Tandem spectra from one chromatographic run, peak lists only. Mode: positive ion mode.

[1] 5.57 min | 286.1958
# peak_mz	INTENSITY
93.070	4
117.052	6
118.068	4
132.172	6
146.069	8
147.072	20
148.093	4
158.069	4
172.076	14
174.054	14
175.065	87
176.069	11
186.057	100
187.056	21
188.074	23
189.075	16
198.093	7
200.084	5
202.084	12
203.946	4
204.857	5
214.100	7
226.128	6
244.167	6
255.134	5
258.177	4
259.150	4
284.335	18

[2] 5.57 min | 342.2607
# peak_mz	INTENSITY
156.086	23
158.067	26
160.069	22
162.055	20
172.075	24
173.080	24
174.054	48
175.064	100
176.095	18
186.056	22
187.071	23
188.071	50
197.150	33
198.096	56
199.069	22
200.102	15
201.089	23
214.077	19
241.099	19
243.162	17
294.292	19
324.236	22
338.093	15
340.264	32

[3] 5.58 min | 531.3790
# peak_mz	INTENSITY
81.074	8
95.088	11
105.069	5
111.122	3
119.089	9
121.099	3
133.106	6
135.119	32
136.123	4
137.134	27
138.135	4
153.129	100
154.134	8
155.143	5
161.134	59
163.150	8
171.140	48
179.144	48
180.146	7
181.164	9
197.144	4
199.166	3

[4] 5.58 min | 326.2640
# peak_mz	INTENSITY
152.106	19
159.069	93
160.069	17
172.078	83
184.076	100
185.083	62
186.091	14
187.088	15
198.094	23
199.101	20
203.091	14
204.857	17
209.080	19
209.186	17
215.053	16
220.064	15
228.135	20
229.089	16
235.095	15
245.074	17
253.102	16
264.076	17
269.105	17
271.116	36
272.124	14
283.266	16
295.058	15
324.231	17

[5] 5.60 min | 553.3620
# peak_mz	INTENSITY
153.130	9
172.142	10
185.094	13
199.166	11
211.133	97
212.137	15
239.168	18
242.110	10
245.035	10
263.116	9
297.241	9
313.099	14
326.245	9
357.193	100
383.192	13
384.208	20
385.219	18
407.280	54
408.284	26
409.295	42
410.091	12
410.318	11
411.293	9
437.232	10
451.257	9
463.854	11
549.861	9
551.652	11

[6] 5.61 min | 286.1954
# peak_mz	INTENSITY
81.064	4
130.063	5
131.075	3
144.049	3
146.059	14
147.071	17
159.069	8
160.075	3
161.038	5
162.057	4
174.057	9
175.065	100
176.068	9
184.077	3
185.080	3
186.054	69
187.066	8
188.072	22
199.061	4
200.082	3
201.080	12
202.091	5
244.167	4
245.164	3
266.144	3
270.193	4
273.156	4
284.331	23

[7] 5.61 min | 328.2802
# peak_mz	INTENSITY
84.058	3
98.978	7
146.068	5
159.069	18
160.069	10
172.081	20
173.080	10
175.065	8
181.052	4
183.067	7
184.083	20
185.085	14
186.094	18
197.087	5
198.100	4
199.097	5
200.069	5
202.085	8
214.082	5
227.183	5
229.080	5
242.160	6
261.217	4
268.269	7
270.089	4
285.276	4
305.127	6
326.252	100

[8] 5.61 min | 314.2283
# peak_mz	INTENSITY
145.083	13
146.055	10
146.122	8
156.078	11
158.067	10
174.049	18
175.064	100
176.074	11
185.025	6
186.058	19
187.068	7
188.066	15
199.106	15
200.069	8
201.080	9
212.081	11
213.080	10
235.081	17
283.191	12
296.329	10
312.227	9

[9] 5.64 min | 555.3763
# peak_mz	INTENSITY
158.027	9
169.046	24
198.100	10
211.130	53
212.131	20
237.144	18
240.165	10
254.157	11
256.132	11
301.110	10
302.151	10
313.098	20
357.190	89
358.194	16
366.123	10
383.209	12
385.207	12
407.278	35
408.313	13
409.294	100
410.298	37
411.295	12
437.219	13
451.238	11
465.249	10
466.260	11
536.329	17
553.335	82

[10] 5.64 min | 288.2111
# peak_mz	INTENSITY
93.058	4
103.052	4
134.875	3
146.064	11
147.068	7
148.070	4
159.073	6
173.089	5
174.051	10
175.064	91
176.069	12
186.057	67
187.062	17
188.074	44
189.077	10
192.064	3
197.069	3
198.089	5
200.084	8
201.070	4
202.090	9
214.089	5
216.101	3
231.130	4
241.179	4
258.197	4
281.841	6
286.184	100

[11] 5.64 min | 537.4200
# peak_mz	INTENSITY
79.057	17
109.103	20
111.117	22
115.075	22
135.116	53
137.123	18
153.125	63
154.133	23
163.152	54
164.152	100
171.136	55
172.146	20
179.145	16
181.158	53
182.167	44
185.154	24
233.120	22
252.048	16
283.266	29
286.094	24
307.112	32
313.083	22
340.315	47
369.203	27
387.162	18
497.277	23
498.289	37
507.931	17

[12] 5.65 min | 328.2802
# peak_mz	INTENSITY
130.063	5
145.060	5
159.068	11
160.069	3
168.077	3
172.078	7
184.080	11
185.087	13
186.075	3
200.099	4
242.160	4
253.782	4
326.247	100

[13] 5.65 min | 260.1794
# peak_mz	INTENSITY
93.058	9
146.064	11
147.071	30
148.070	10
162.051	15
167.046	9
174.054	9
175.066	100
176.070	21
186.096	10
189.064	10
198.091	16
258.154	25

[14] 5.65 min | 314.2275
# peak_mz	INTENSITY
107.089	10
133.060	18
146.058	15
147.086	17
154.062	15
163.058	13
172.076	14
174.068	10
175.067	100
176.087	11
184.075	14
186.055	72
188.066	31
189.072	9
199.070	10
200.069	17
202.082	15
206.192	16
231.130	9
261.155	18
296.823	9
312.205	9

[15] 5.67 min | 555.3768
# peak_mz	INTENSITY
169.046	13
172.075	5
185.088	5
211.132	41
212.131	7
221.152	6
239.163	11
240.165	6
241.168	5
277.322	8
288.200	7
311.079	5
313.104	15
357.187	54
359.204	7
385.221	40
391.299	6
398.315	5
409.293	100
410.292	20
411.213	16
437.232	13
443.102	5
497.243	6
536.308	5
537.330	6
552.644	6
553.339	13

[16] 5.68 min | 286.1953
# peak_mz	INTENSITY
118.075	5
146.063	17
147.068	14
155.076	4
158.059	4
159.070	8
161.054	4
172.067	10
174.056	10
175.064	100
176.074	5
179.094	5
184.084	5
186.056	93
187.064	9
188.073	30
189.079	15
192.070	5
198.099	5
200.076	13
201.080	7
201.161	4
202.088	11
228.106	4
230.121	11
260.157	5
269.167	5
284.332	26

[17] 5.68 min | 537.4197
# peak_mz	INTENSITY
97.067	28
98.073	15
106.043	15
109.103	12
111.118	15
126.138	11
135.119	24
136.126	23
143.117	20
153.129	100
154.133	27
158.155	13
163.150	82
164.151	13
171.139	57
181.160	52
182.162	47
199.170	62
251.118	13
273.177	15
279.193	14
284.329	11
340.316	37
363.165	11
365.172	12
366.334	12
423.310	13
497.288	30

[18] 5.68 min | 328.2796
# peak_mz	INTENSITY
103.052	3
120.043	4
146.029	5
159.071	63
160.073	9
168.087	9
172.079	25
173.089	4
176.078	4
184.075	19
185.083	10
186.093	4
186.232	4
188.074	4
190.034	4
199.096	4
212.141	3
227.145	3
256.183	4
308.152	4
326.249	100
326.380	8

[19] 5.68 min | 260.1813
# peak_mz	INTENSITY
147.071	19
148.070	19
159.062	24
175.065	100
176.070	10
184.075	8
186.035	14
188.074	29
190.081	8
230.152	13
244.162	11
245.164	11
258.156	7

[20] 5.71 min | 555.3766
# peak_mz	INTENSITY
154.133	8
167.029	6
169.047	16
187.055	12
211.129	65
212.139	10
230.113	7
235.061	6
239.165	49
256.142	7
285.049	7
297.174	6
313.097	13
314.095	9
324.187	8
336.127	6
357.191	100
358.183	9
385.224	48
386.221	7
409.294	90
410.297	13
411.200	16
437.229	8
448.539	7
491.348	6
533.528	8
553.341	11

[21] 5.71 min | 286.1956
# peak_mz	INTENSITY
142.067	6
146.062	16
147.070	29
156.086	7
159.069	10
161.046	8
164.053	7
174.054	7
175.064	100
176.070	25
185.088	9
186.056	93
187.059	25
188.075	68
189.090	5
189.160	5
198.094	11
199.069	8
200.076	5
201.074	12
209.084	8
223.147	8
228.097	6
268.175	11
270.186	14
284.214	7
284.330	44

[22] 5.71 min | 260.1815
# peak_mz	INTENSITY
109.103	14
136.076	8
147.072	31
159.070	8
175.062	100
176.073	13
186.080	11
188.080	15
189.072	8
213.085	7
216.091	10
244.171	33
245.174	36
247.104	10

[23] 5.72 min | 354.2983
# peak_mz	INTENSITY
107.049	17
158.075	22
159.070	48
160.077	17
172.075	100
173.087	19
176.070	13
185.079	14
186.092	48
187.097	15
199.105	19
200.105	17
205.972	13
223.157	18
282.194	21
326.222	17
352.267	32

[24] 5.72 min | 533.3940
# peak_mz	INTENSITY
69.072	3
83.086	18
93.070	4
95.085	3
97.065	10
97.101	13
107.086	12
110.104	6
111.116	13
121.100	5
123.117	4
124.120	4
125.104	5
129.083	4
135.120	40
153.129	100
154.132	5
163.149	99
164.150	18
171.138	88
181.161	85
182.163	12
199.172	26
200.175	7
251.047	8
359.155	4
471.324	4
531.379	11

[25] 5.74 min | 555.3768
# peak_mz	INTENSITY
133.016	5
169.051	21
187.059	20
188.083	5
211.133	40
226.118	5
228.145	5
239.164	22
244.147	5
271.179	6
272.198	5
301.099	5
313.099	11
314.099	13
357.188	100
358.198	10
364.174	6
385.210	34
409.293	68
410.309	17
411.226	5
451.289	5
453.263	6
461.291	5
468.464	6
513.289	6
535.332	6
553.345	13

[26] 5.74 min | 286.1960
# peak_mz	INTENSITY
130.070	5
132.043	6
146.063	32
147.070	13
159.070	15
172.075	5
174.058	11
175.064	66
176.072	14
184.069	17
186.056	100
187.063	16
188.070	28
189.075	6
192.064	6
200.075	10
202.088	11
203.182	7
208.127	6
210.100	4
230.084	8
231.197	7
240.140	5
242.140	5
248.017	7
269.795	5
284.200	6
284.331	17

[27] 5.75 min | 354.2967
# peak_mz	INTENSITY
120.050	9
159.068	30
172.077	100
173.076	12
184.066	14
185.083	8
186.093	27
187.088	13
188.081	14
198.090	11
199.096	9
215.146	8
217.048	11
217.189	8
228.146	7
229.176	7
245.064	11
284.193	11
300.193	8
352.263	37
352.751	6

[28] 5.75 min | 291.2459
# peak_mz	INTENSITY
119.081	6
146.060	17
148.070	6
172.084	7
175.060	18
176.053	7
177.052	8
178.046	5
179.117	14
180.102	8
183.065	10
188.074	12
201.080	9
210.090	8
235.168	8
236.166	8
240.140	8
249.182	5
288.202	40
289.202	100

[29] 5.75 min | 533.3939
# peak_mz	INTENSITY
83.085	6
85.101	4
89.008	4
95.084	5
97.099	6
101.062	4
107.086	6
109.103	11
111.082	3
111.124	3
121.101	9
125.125	4
129.092	4
135.119	21
139.144	5
153.128	100
154.131	9
163.150	65
164.153	7
171.138	34
172.142	11
181.160	69
182.160	13
199.172	33

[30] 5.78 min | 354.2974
# peak_mz	INTENSITY
83.085	18
159.070	46
160.077	25
166.067	10
172.076	100
173.081	38
184.071	12
186.093	26
198.093	27
215.127	11
270.193	21
282.194	14
296.202	11
352.266	56

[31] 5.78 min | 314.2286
# peak_mz	INTENSITY
146.062	34
147.067	26
175.066	100
186.056	16
188.070	49
189.081	36
201.089	21
202.084	59
210.090	30
211.089	24
214.082	33
216.106	33
226.118	23
228.116	19
260.059	27
305.183	33
312.221	39
312.357	17

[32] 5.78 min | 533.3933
# peak_mz	INTENSITY
69.071	5
83.085	6
85.031	7
93.070	4
95.085	7
97.064	5
97.103	8
107.085	6
109.103	12
111.115	5
123.117	5
125.099	5
135.118	25
136.122	9
139.144	4
153.129	100
154.133	10
163.151	64
164.150	14
171.140	58
172.145	4
181.162	80
182.163	15
189.147	3
199.172	38
200.173	4

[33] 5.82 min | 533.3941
# peak_mz	INTENSITY
83.088	7
85.031	3
95.089	3
97.062	5
97.105	5
107.088	9
109.103	7
121.102	4
125.095	7
127.106	3
135.117	26
136.119	3
153.128	100
154.130	4
163.149	85
164.151	6
171.141	47
172.145	4
181.160	82
182.161	7
199.169	49
200.173	4

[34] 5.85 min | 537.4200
# peak_mz	INTENSITY
70.074	41
83.085	29
107.089	28
111.116	47
136.121	38
139.978	44
153.133	90
154.128	84
159.079	42
163.150	76
164.159	41
172.151	34
177.171	49
181.167	27
182.169	37
199.173	46
200.174	63
218.139	28
279.183	34
283.266	41
288.190	33
326.314	34
340.320	30
441.239	47
492.238	32
497.290	100
498.281	32
535.391	33

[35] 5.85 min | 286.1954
# peak_mz	INTENSITY
115.054	6
146.062	28
147.073	14
159.067	11
161.038	5
172.067	7
174.058	16
175.065	100
176.066	12
184.075	5
186.057	99
187.060	17
188.068	55
191.085	5
198.086	5
200.074	12
202.089	4
210.090	4
215.100	4
226.132	3
241.149	4
243.192	4
245.144	5
274.126	5
284.202	3
284.335	15

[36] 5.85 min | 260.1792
# peak_mz	INTENSITY
146.068	9
147.063	14
162.051	8
172.067	5
175.065	100
176.063	8
188.068	3
202.094	8
214.119	6
244.182	5
258.156	7

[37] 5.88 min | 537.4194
# peak_mz	INTENSITY
93.076	14
110.104	26
135.119	17
172.151	28
174.038	18
181.161	23
283.272	24
292.163	23
340.327	100
363.165	18
366.352	13
441.231	18
497.277	20
534.662	20

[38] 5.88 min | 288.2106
# peak_mz	INTENSITY
69.074	5
118.068	4
132.062	4
144.072	5
146.063	17
147.069	16
158.059	8
159.070	14
162.059	5
170.100	5
172.913	6
174.050	6
175.065	66
176.069	8
183.062	4
186.058	100
187.060	10
188.073	28
189.075	8
194.788	5
196.072	5
202.084	8
203.082	4
214.091	5
230.119	5
256.168	4
265.167	4
286.182	88

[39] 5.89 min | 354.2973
# peak_mz	INTENSITY
159.070	52
160.077	16
172.075	100
173.084	27
186.113	10
187.096	27
200.114	10
225.218	8
240.150	12
265.011	10
324.233	14
352.278	11

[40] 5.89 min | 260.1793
# peak_mz	INTENSITY
117.052	28
118.075	49
131.082	32
146.060	46
147.071	84
158.067	38
159.070	45
175.065	100
176.066	74
186.064	42
188.074	36
189.072	26
258.177	38

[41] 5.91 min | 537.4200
# peak_mz	INTENSITY
164.110	26
195.132	22
283.259	47
307.090	27
340.323	100
341.312	19
419.294	19
453.941	25
497.277	28
498.273	27
516.340	48
519.270	29

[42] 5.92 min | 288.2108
# peak_mz	INTENSITY
106.036	4
119.074	5
146.057	17
147.070	31
159.068	12
160.077	6
172.084	5
174.058	4
175.063	84
176.065	7
184.076	14
186.055	71
187.055	10
188.070	30
189.078	8
197.051	5
198.090	9
200.080	9
201.098	3
202.088	8
240.140	5
248.177	3
258.166	4
268.770	5
275.129	4
286.182	100
286.687	6

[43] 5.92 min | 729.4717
# peak_mz	INTENSITY
169.054	27
175.132	14
185.010	25
187.070	23
225.132	16
235.119	19
239.159	43
315.103	86
316.107	16
317.111	14
333.112	33
363.177	17
386.222	14
413.259	18
427.240	17
437.320	100
438.405	13
439.326	14
503.244	15
531.283	48
537.141	15
559.362	14
583.378	29
584.373	9
591.513	18
685.446	28
686.448	57
687.433	33

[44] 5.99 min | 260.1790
# peak_mz	INTENSITY
134.061	16
146.060	41
147.070	32
158.059	21
162.058	21
166.165	25
172.075	16
175.062	100
176.069	32
186.084	26
188.071	21
246.173	22

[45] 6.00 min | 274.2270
# peak_mz	INTENSITY
146.052	15
154.014	22
160.101	28
167.087	17
174.088	26
174.989	17
175.066	55
176.081	19
185.079	26
186.060	23
188.120	18
190.116	18
213.115	24
230.151	22
243.172	18
244.167	21
258.186	100
259.196	80
260.212	25
261.196	18
272.203	95

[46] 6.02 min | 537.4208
# peak_mz	INTENSITY
84.081	24
143.025	27
185.088	22
193.160	25
252.128	33
283.265	19
321.141	20
340.320	100
369.214	58
377.279	18
423.348	23
498.365	19

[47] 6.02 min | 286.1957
# peak_mz	INTENSITY
97.103	7
120.057	4
121.107	5
146.066	17
147.067	18
158.067	4
159.064	5
160.048	8
172.075	6
174.056	13
175.066	100
176.072	10
184.078	6
186.055	73
187.058	13
187.943	5
188.074	71
189.078	15
199.096	5
200.073	10
201.079	8
202.085	15
214.087	7
216.110	5
230.129	5
249.776	9
262.175	6
284.337	6

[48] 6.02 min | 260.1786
# peak_mz	INTENSITY
131.082	6
146.075	9
147.068	26
155.084	8
174.062	8
174.980	11
175.066	100
176.067	17
186.060	7
188.074	17
189.069	13
198.090	7
201.070	6

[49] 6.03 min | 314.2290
# peak_mz	INTENSITY
142.074	38
146.057	52
147.070	26
159.070	63
172.079	47
175.064	100
176.067	35
184.075	35
186.057	24
188.074	31
189.002	26
189.072	35
192.063	24
198.108	25
199.060	30
200.068	33
202.088	15
213.084	35
228.221	39
245.134	30
256.142	30
272.206	36
273.197	33
275.164	26
296.345	51
312.190	62
312.367	51

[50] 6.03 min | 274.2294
# peak_mz	INTENSITY
104.089	31
130.950	26
159.070	35
160.036	21
172.072	54
173.071	28
174.054	25
175.061	63
185.079	30
186.104	23
188.074	49
197.069	23
200.150	26
202.093	48
214.090	32
244.170	53
246.083	27
258.185	100
259.192	75
260.259	21
272.202	97

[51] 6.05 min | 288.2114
# peak_mz	INTENSITY
119.925	6
132.084	5
143.071	6
146.060	14
147.067	11
160.085	6
162.067	5
172.076	7
174.071	6
175.065	95
176.072	19
178.055	10
183.073	5
184.078	8
185.088	6
186.058	70
187.057	15
188.073	23
189.076	7
200.073	5
201.077	6
202.085	11
217.114	5
227.212	6
240.180	5
268.165	8
285.340	6
286.184	100

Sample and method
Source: Pseudomonas aeruginosa
MS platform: microTOF LC
This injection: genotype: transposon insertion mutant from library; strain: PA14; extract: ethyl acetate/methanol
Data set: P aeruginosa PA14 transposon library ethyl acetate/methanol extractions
